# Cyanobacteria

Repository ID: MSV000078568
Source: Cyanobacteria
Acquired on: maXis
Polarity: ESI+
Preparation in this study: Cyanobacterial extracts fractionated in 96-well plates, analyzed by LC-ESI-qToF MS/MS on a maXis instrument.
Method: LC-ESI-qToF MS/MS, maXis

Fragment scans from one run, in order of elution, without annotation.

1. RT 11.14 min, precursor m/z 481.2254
strong (>30%): 441.2971
medium (5-30%): 222.9653 226.9532 261.1250 311.2948 312.0838 334.1546 338.3245 339.2693 411.2125 442.3028 464.5174 478.2836 479.2304

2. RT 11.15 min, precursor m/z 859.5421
strong (>30%): 438.5032 439.5031 441.2969 442.3002 859.5295
medium (5-30%): 150.1024 226.9512 430.9187 440.5125 443.3008 456.3136 460.3418 549.4863 770.5619

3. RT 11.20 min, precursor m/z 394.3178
strong (>30%): 134.0961 322.2519 323.2574
medium (5-30%): 133.0928 135.1008 158.9603 170.0954 172.1177 236.1454 237.1462 251.1731 324.2643 355.2571 392.2322

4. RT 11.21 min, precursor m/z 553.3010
strong (>30%): 497.2770 498.2828 551.3505
medium (5-30%): 122.0990 209.0242 351.1563 385.1568 441.2172 442.2127 480.8099 499.2824 516.3251 550.6258 551.6247

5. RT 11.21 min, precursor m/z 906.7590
strong (>30%): 537.2266 555.2358 581.2159 587.2598 613.2402 631.2523 632.2571
medium (5-30%): 511.2461 538.2319 556.2384 582.2149 588.2653 614.2472 633.2594

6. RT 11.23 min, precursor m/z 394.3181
strong (>30%): 134.0968 322.2542
medium (5-30%): 135.1023 166.0768 251.1657 323.2574 378.3127
weak (<5%): 106.0692 158.9704 234.1349 252.0045 271.7794 324.2612 325.1599

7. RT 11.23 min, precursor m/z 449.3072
strong (>30%): 187.0731 195.0808 199.0753 224.0849 225.0940 226.9547 235.1100 242.9246 243.9450 251.1399 381.2993 431.3406 447.1236 447.3433

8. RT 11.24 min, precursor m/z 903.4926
strong (>30%): 226.9519 537.2264 555.2368 581.2154 587.2611 613.2368 631.2502
medium (5-30%): 455.3120 469.3283 511.2482 625.2722 634.8723 770.8477 899.5640

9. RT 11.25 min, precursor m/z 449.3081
strong (>30%): 147.0465 149.0223 187.0757 213.0901 225.0915 225.1245 226.9524 235.1086 243.9441 253.1229 447.3417
medium (5-30%): 161.0670 431.3363 446.2796

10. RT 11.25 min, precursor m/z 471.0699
strong (>30%): 469.3246
medium (5-30%): 116.0530 172.1160 173.1151 173.1313 303.2278 385.1637 427.2745 430.3084 436.0775 437.4413 468.2973 469.2752 469.3907

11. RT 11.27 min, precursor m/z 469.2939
strong (>30%): 116.0539 158.9642 172.1172 226.9504 265.9624 423.3590 466.5288 467.2493
medium (5-30%): 208.0857 286.0325 329.1703 427.2944 467.3606 467.5317

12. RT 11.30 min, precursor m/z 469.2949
strong (>30%): 116.0528 129.9897 172.1163 173.1607 191.1814 207.0370 226.9537 265.9611 286.0257 338.1743 452.2499 466.3242 466.5379 466.8143

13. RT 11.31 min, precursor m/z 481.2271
strong (>30%): 441.2974 442.3017
medium (5-30%): 143.0478 177.1126 214.9580 226.9518 240.2602 371.1635 373.1862 411.2325 433.3269 443.3139 449.2509 464.5343

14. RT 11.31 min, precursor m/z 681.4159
strong (>30%): 235.1317 243.9394 249.1099 254.1221 273.1493 275.1882 287.1663 358.2098 498.9030 667.5920 678.4610 678.4787 679.4467 679.4955

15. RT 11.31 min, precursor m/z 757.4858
strong (>30%): 226.9482 243.9377 755.4547
medium (5-30%): 107.9649 158.9805 174.1333 285.1381 352.9111 469.3278 494.5646 535.7729 586.4744 589.1370 607.8018

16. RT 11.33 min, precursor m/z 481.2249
strong (>30%): 149.0270 240.2757 441.2958 442.3095
medium (5-30%): 141.1648 149.0877 181.1253 238.2538 317.0888 411.3012 421.3359 425.2532 462.4993 479.3154

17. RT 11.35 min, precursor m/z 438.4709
strong (>30%): 186.2186 200.0605 232.9904 239.1054 242.2846 371.1601 371.2175 372.1795 373.1596 392.2763 406.7186 431.3719 435.2607 436.2907

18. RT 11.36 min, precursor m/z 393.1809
strong (>30%): 126.9702 149.0195 158.9623 167.0477 195.1329 226.9507 252.1756 255.2399 324.2534 327.2482 389.1852 391.1892 391.2588

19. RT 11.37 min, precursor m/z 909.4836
strong (>30%): 537.2256 555.2359 581.2153 587.2618 613.2411 631.2518 632.2577
medium (5-30%): 226.9498 494.5655 538.2272 556.2371 582.2181 614.2429 633.2532

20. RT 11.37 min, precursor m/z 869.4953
strong (>30%): 591.2569 592.2604 867.5668
medium (5-30%): 218.1200 226.9501 295.1261 362.9157 430.9102 438.5050 439.2253 441.2993 455.3052 593.2635 800.7131

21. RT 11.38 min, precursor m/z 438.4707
strong (>30%): 154.0896 167.0117 172.1126 200.0999 204.0878 242.2815 265.9731 284.0107 301.1812 355.1275 371.1692 385.0516 436.2226 436.3466

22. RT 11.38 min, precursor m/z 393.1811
strong (>30%): 145.0969 149.0228 197.1921 315.1611 391.2213
medium (5-30%): 226.9476

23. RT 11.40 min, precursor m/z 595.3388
strong (>30%): 173.0718 173.1608 199.1553 203.1395 226.9499 227.1649 255.2240 282.3130 284.2890 366.3994 416.1615 492.5452 525.2844 592.6266

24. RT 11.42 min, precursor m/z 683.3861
strong (>30%): 158.9582 223.1287 224.1316 233.1106 261.1071 275.1652 297.2718 420.2548 424.3063 597.4058 614.3287 625.1755 681.4094 681.4622

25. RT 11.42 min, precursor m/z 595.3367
strong (>30%): 150.1303 158.9657 167.1120 226.9552 235.0710 321.1711 343.2204 347.7838 412.7797 456.3001 492.5471 510.2773 525.2870 593.2935

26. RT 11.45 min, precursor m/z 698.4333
strong (>30%): 226.9508 430.9182 566.8900 696.6385
medium (5-30%): 158.9615 227.9534 263.1294 275.1644 294.9358 362.9219 654.4446 654.9587 694.5097 696.0095

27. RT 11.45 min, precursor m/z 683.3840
strong (>30%): 158.9626 176.1523 233.1134 291.1611 344.1374 345.2402 435.2135 436.2268 520.5825 557.3793 597.4036 654.3682 679.4606 681.4915

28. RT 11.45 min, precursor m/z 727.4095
strong (>30%): 158.9614 202.0627 226.9511 236.1052 237.2163 242.9283 290.1006 456.8447 595.8085 654.9332 685.4418 686.4446 698.4920 725.4549

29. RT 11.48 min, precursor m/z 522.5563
strong (>30%): 114.1301 162.9431 254.2801 309.1706 315.1638 320.9437 455.2736 455.3112 455.3824 456.3212 519.8235 520.4303 520.5490 520.8128

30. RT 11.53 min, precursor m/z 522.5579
strong (>30%): 219.0998 226.9594 244.1683 317.9438 338.3850 437.3474 455.3126 460.9789 480.2183 481.5097 483.3374 511.2490 519.4327 520.3351

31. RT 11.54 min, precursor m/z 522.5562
strong (>30%): 108.0809 171.0574 282.3125 317.9580 337.1369 347.3058 391.2649 456.3110 478.4195 483.3539 519.3181 519.5629 520.5325 520.5742

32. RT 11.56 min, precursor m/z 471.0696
strong (>30%): 172.1175 469.3259
medium (5-30%): 116.0512 133.0039 189.1273 262.0461 287.0808 297.1524 330.1780 330.2684 405.1083 429.3012 468.3024 469.1830

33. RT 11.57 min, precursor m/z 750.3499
strong (>30%): 709.3807 710.3840 711.3854
medium (5-30%): 158.9697 173.0827 216.9205 226.9510 227.2045 270.9833 331.2308 430.9156 653.3497 712.3815 748.6970

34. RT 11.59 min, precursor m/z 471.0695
strong (>30%): 172.1148 265.9637 469.3293
medium (5-30%): 116.0580 119.0867 158.9659 174.1194 191.0803 243.1250 315.1512 336.9287 401.1813 415.2052 467.5681

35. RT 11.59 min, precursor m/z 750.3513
strong (>30%): 709.3809 710.3835 711.3784
medium (5-30%): 158.9635 226.9532 709.4631 712.3804 747.5471 748.4917
weak (<5%): 173.0788 287.1279 442.3018 656.3226 714.4050

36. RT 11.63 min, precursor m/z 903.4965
strong (>30%): 537.2484 538.2558 539.2567 565.2418 566.2465 607.2523 625.2619 626.2663
medium (5-30%): 226.9514 503.2418 521.2507 581.2740 608.2552 624.2568

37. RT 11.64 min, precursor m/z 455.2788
strong (>30%): 452.5153 453.2508 453.3293 453.5192
medium (5-30%): 175.0977 181.0846 184.8900 188.0414 201.0515 256.3049 321.8528 413.2655 453.2166 453.2831

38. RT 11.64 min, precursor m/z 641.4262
strong (>30%): 639.4045 641.4215
medium (5-30%): 130.9665 176.1444 176.9718 188.9903 207.1080 226.9537 282.3089 283.2614 363.1783 484.3820 639.5301 639.6116

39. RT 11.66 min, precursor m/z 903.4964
strong (>30%): 503.2425 537.2479 538.2556 539.2583 565.2425 566.2456 607.2527 625.2640 626.2670
medium (5-30%): 521.2535 581.2714 608.2524 885.5536 886.5499

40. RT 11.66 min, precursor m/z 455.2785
strong (>30%): 187.0370 413.2648 452.5159 453.5214
medium (5-30%): 175.0153 189.1155 202.1282 226.2569 315.1500 329.0858 384.1341 412.3667 419.2472 453.3296

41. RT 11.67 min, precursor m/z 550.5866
strong (>30%): 130.1566 200.0939 209.9412 226.9517 268.2964 270.2434 283.3367 299.3620 377.1822 481.2577 482.2861 547.3849 547.6218 548.5759

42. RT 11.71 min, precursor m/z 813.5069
strong (>30%): 534.2652 535.2714
medium (5-30%): 150.1270 226.9510 265.9656 313.2255 413.2734 461.2360 507.2909 536.2746 537.2750 810.5471
weak (<5%): 462.1586 508.2888

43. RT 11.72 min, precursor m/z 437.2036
strong (>30%): 99.0825 122.0928 149.1245 232.9869 243.0690 243.9507 261.1094 282.9593 292.1762 301.2093 371.1616 394.2338 398.0987 419.1833

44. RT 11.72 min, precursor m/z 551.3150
strong (>30%): 130.1592 183.1233 226.9539 298.3486 299.3447 305.1584 392.4385 531.3669 548.4012 548.5886 549.2975 549.3552 549.4174 549.6599

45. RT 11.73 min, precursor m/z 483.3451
strong (>30%): 205.0840 481.2615
medium (5-30%): 206.0844 207.0893 237.1525 242.9847 315.1926 441.3033 442.2279 442.3011 480.5420 481.3744 481.5193 481.5532

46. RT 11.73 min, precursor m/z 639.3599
strong (>30%): 158.9653 205.0921 226.9510 233.1559 282.3063 283.2679 305.2446 363.1821 371.1558 438.1893 569.3149 573.3995 635.3738 637.5333

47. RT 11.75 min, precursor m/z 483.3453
strong (>30%): 205.0844
medium (5-30%): 206.0885 441.2960 481.2623
weak (<5%): 442.2999 480.5543 481.5191

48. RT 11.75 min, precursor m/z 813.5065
strong (>30%): 535.2681
medium (5-30%): 150.1259 226.9507 270.9851 534.2609 536.2739 561.2836 811.5433
weak (<5%): 233.9558 494.5828 507.2698 537.2756 809.6475 811.7251

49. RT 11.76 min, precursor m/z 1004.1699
strong (>30%): 158.9646 226.9498 300.0670 341.0181 356.0712 371.0932
medium (5-30%): 248.1509 426.2878 430.9124 509.3696 607.2432 935.8642 961.7496 999.5344

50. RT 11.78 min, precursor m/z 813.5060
strong (>30%): 534.2620 535.2714 536.2731
medium (5-30%): 150.1271 447.2225 537.2750 537.9072 561.2822 605.8949 811.6115
weak (<5%): 401.9512 430.9075 461.2303 462.2454

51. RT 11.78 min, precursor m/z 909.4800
strong (>30%): 539.2592 566.2480 626.2749 627.2706 905.5701 906.5767
medium (5-30%): 494.5686 537.2278 538.2556 567.2529 609.2606 631.2555 904.5675 907.5723

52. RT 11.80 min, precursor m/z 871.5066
strong (>30%): 533.2573 592.2707 593.2743
medium (5-30%): 226.9498 441.3026 494.5690 495.5778 498.9044 534.2562 591.2599 594.2781 595.2790 702.8727 869.5596

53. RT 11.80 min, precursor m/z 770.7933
strong (>30%): 158.9648 226.9506 498.9052 768.6099
medium (5-30%): 221.1131 274.2328 301.1405 316.1904 349.1809 362.9224 430.9149 512.3702 566.8855 634.8680

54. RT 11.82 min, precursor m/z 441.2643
strong (>30%): 438.2369 438.5022 439.2319 439.5011
medium (5-30%): 139.0759 146.1004 171.0077 173.0771 199.0936 239.0254 280.9411 286.9217 411.2531 425.3395

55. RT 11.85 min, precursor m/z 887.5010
strong (>30%): 226.9534 494.5612 591.2595 592.2621 609.2700
medium (5-30%): 503.2492 531.2398 549.2508 559.2333 593.2696 608.2682 610.2660 711.3809 884.5630

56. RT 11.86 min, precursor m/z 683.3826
strong (>30%): 221.0854 225.0431 226.9491 323.9670 341.0273 359.0269 429.0847 681.4142
medium (5-30%): 267.0005 309.2170 342.0185 357.0536 361.2318 681.4462

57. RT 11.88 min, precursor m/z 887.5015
strong (>30%): 494.5637 531.2375 559.2335 591.2620 592.2639 608.2656 609.2695 610.2772
medium (5-30%): 226.9506 469.3311 485.2267 549.2485 560.2307 593.2631

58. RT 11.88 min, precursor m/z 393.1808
strong (>30%): 149.0215 158.9580 167.0681 226.9481 259.9047 311.1193 355.8175 375.1682 390.1944 390.2612 391.1539 391.1860

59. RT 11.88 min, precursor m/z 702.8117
strong (>30%): 158.9651 226.9525 294.9354 430.9132 498.8983
medium (5-30%): 147.1193 233.1576 251.2443 306.2570 346.1677 362.9264 401.9377 566.8870 677.4622

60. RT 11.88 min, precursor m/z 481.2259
strong (>30%): 441.2957 442.3033
medium (5-30%): 90.9753 107.9690 161.1023 205.0779 208.1608 254.2903 343.1279 371.1751 461.4010 464.5216 478.2899 478.5316

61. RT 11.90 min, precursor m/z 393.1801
strong (>30%): 142.1260 149.0246 150.0267 158.9617 167.0320 173.1278 204.0846 257.0035 283.9734 309.2059 322.1284 337.1432 389.2750 391.1935

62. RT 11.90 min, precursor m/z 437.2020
strong (>30%): 119.0733 149.0220 172.1202 186.1912 197.9776 204.0875 216.9254 347.2639 358.9502 369.2493 372.1696 391.3228 407.2157 435.2294

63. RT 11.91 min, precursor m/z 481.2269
strong (>30%): 205.0816 234.1350 441.2948 464.5213 478.5399
medium (5-30%): 150.1267 174.9375 243.9407 245.1261 411.3562 439.4681 442.3048 479.1190 479.2932

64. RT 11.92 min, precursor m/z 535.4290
strong (>30%): 226.9518 265.9621 366.1350 401.9398 469.3337 532.3568 533.3594 533.5895
medium (5-30%): 197.0637 204.9186 247.1022 257.1954 362.9288 532.3247

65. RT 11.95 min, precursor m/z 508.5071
strong (>30%): 166.1588 217.0865 243.9965 254.3006 284.2884 301.1322 421.2331 464.5166 469.3363 471.1035 497.5079 499.3468 505.5390 506.5285

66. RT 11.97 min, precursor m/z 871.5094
strong (>30%): 533.2537 592.2662 593.2730 594.2759
medium (5-30%): 226.9505 534.2581 535.2501 595.2774 869.6366
weak (<5%): 362.9285 459.2130 505.2362 734.8911 869.5674

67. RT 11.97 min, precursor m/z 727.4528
strong (>30%): 119.0819 226.9510 685.4284 686.4265 725.4937
medium (5-30%): 129.0489 158.9630 247.1293 320.8792 368.1559 455.3214 531.1441 659.5338 724.6317

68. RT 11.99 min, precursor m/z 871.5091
strong (>30%): 533.2541 592.2648 593.2741
medium (5-30%): 534.2550 594.2769 595.2780
weak (<5%): 226.9522 399.2149 430.9210 459.2131 460.2253 535.2642 566.8805 869.6455

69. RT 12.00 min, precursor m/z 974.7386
strong (>30%): 219.1000 226.9507 497.3936 498.3972
medium (5-30%): 220.0991 362.9252 447.8976 494.5689 495.5689 499.4073 514.6671 609.2698 770.8511 838.8441

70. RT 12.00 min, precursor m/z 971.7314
strong (>30%): 219.0993 226.9509 494.5659 495.5667 497.3961 498.3983
medium (5-30%): 158.9609 220.1012 362.9291 430.9129 496.5704 499.3985 608.2487 702.8668

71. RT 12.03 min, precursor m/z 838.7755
strong (>30%): 173.0821 226.9505
medium (5-30%): 150.1290 307.7137 362.9245 430.9094 566.8872 568.8949 670.5607 702.8618 770.8362 835.5699 836.5693 836.7213

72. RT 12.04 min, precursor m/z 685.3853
strong (>30%): 683.4333
medium (5-30%): 142.9502 147.0685 226.9528 252.0899 362.9283 407.2157 447.9114 552.3297 665.4794 675.7643 682.6385 683.5057 683.5435

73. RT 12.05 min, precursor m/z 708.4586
strong (>30%): 495.2656 496.2655 551.3289 663.4543 664.4545
medium (5-30%): 158.9638 439.2026 440.2089 497.2783 552.3296 607.3915 609.4012 665.4595 706.5039

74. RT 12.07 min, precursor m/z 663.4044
strong (>30%): 362.9241 383.1393 439.2057 440.2093 495.2677 551.3307 607.3854
medium (5-30%): 226.9532 251.0457 496.2751 552.3277 595.4122 608.4025 661.5761

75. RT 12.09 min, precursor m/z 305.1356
strong (>30%): 218.9314 273.1423 289.1261 303.1018 303.1489

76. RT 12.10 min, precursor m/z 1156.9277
strong (>30%): 494.5640 495.5663
medium (5-30%): 158.9629 226.9490 262.1481 415.3213 430.9205 496.5687 497.3955 498.8988 499.8897 556.2501 747.9156 827.8596

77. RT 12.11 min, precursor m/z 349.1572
strong (>30%): 347.1365 347.1725 347.2528 347.3156
medium (5-30%): 91.0549 110.0941 147.9915 159.0882 164.1186 177.0965 197.9719 221.1180 251.1335 346.9857

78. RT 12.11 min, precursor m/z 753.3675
strong (>30%): 685.4356 686.4373
medium (5-30%): 226.9482 243.9358 419.2469 419.7503 495.2695 687.4377 688.4491 690.1553 703.4388 709.3749 710.3795 749.5213

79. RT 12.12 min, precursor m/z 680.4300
strong (>30%): 495.2642 496.2705 551.3250 663.4507 664.4539
medium (5-30%): 226.9480 439.2029 440.2083 552.3305 607.3868 608.3903 609.4003 665.4592
weak (<5%): 497.2725

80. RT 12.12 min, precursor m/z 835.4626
strong (>30%): 173.0786
medium (5-30%): 174.0794 175.1228 226.9522 430.9141 498.8889 566.8875 702.8647 831.6613
weak (<5%): 401.9411 634.8713 685.4252 770.8426 771.5275

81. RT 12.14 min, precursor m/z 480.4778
strong (>30%): 228.2297 256.2601 441.2967 442.2989
medium (5-30%): 166.0870 197.9803 241.9807 284.2932 285.3024 312.3271 342.2914 477.6826 478.1697 478.7747

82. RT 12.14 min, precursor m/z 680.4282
strong (>30%): 495.2657 496.2661 551.3270 663.4526 664.4528
medium (5-30%): 383.1404 439.1996 440.1945 440.2218 552.3310 607.3899 665.4592 677.4746 678.4802

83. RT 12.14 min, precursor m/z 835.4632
strong (>30%): 173.0787 226.9500
medium (5-30%): 158.9680 174.0820 175.1222 176.1392 354.8943 362.9306 457.2430 566.8994 634.8702 685.4202 702.8573 770.8539

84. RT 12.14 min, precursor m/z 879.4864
strong (>30%): 217.1041
medium (5-30%): 218.1093 226.9527 265.9603
weak (<5%): 121.0811 206.0589 215.0875 215.1238 219.1103 595.2731 597.2915 875.5773 876.5751 877.5862

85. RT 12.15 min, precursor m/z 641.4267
strong (>30%): 639.4054
medium (5-30%): 130.1597 166.0690 172.1201 179.0624 232.1360 233.1094 283.2648 311.2890 365.1877 371.1745 387.2519 511.4117 512.4062

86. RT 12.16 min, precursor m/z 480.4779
strong (>30%): 256.2617 441.2943
medium (5-30%): 121.0286 160.0987 228.2329 254.2837 284.2966 324.3174 330.9434 338.1667 358.3548 361.7789 436.4895 465.3577

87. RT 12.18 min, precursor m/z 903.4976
strong (>30%): 226.9527 521.2508 537.2495 538.2537 539.2532 565.2484 607.2527 625.2625 626.2685
medium (5-30%): 362.9244 503.2418 566.2476 581.2776 702.8656

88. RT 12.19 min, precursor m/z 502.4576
strong (>30%): 160.9759 226.9447 226.9633 247.2174 254.2878 271.1631 285.2487 320.8635 341.1917 430.9001 437.2321 438.2365 500.5154 500.5659

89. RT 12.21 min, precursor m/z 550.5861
strong (>30%): 508.5471
medium (5-30%): 226.9516 255.2868 284.2882 297.1816 481.2646 482.2627 509.5421 533.9497 540.3452 547.5881 548.5904 548.6691 548.8462

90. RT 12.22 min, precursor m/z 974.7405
strong (>30%): 362.9287 494.5652
medium (5-30%): 158.9677 226.9520 313.2452 430.9176 495.5631 609.2747 652.2923 702.8641 838.8448 840.8615 887.5475 906.8164

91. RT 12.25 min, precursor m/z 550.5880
strong (>30%): 254.2845 265.9660 481.2582 508.5426 509.5488
medium (5-30%): 123.0462 156.0738 226.9502 249.1826 255.2928 282.3309 288.1559 319.2318 451.3920
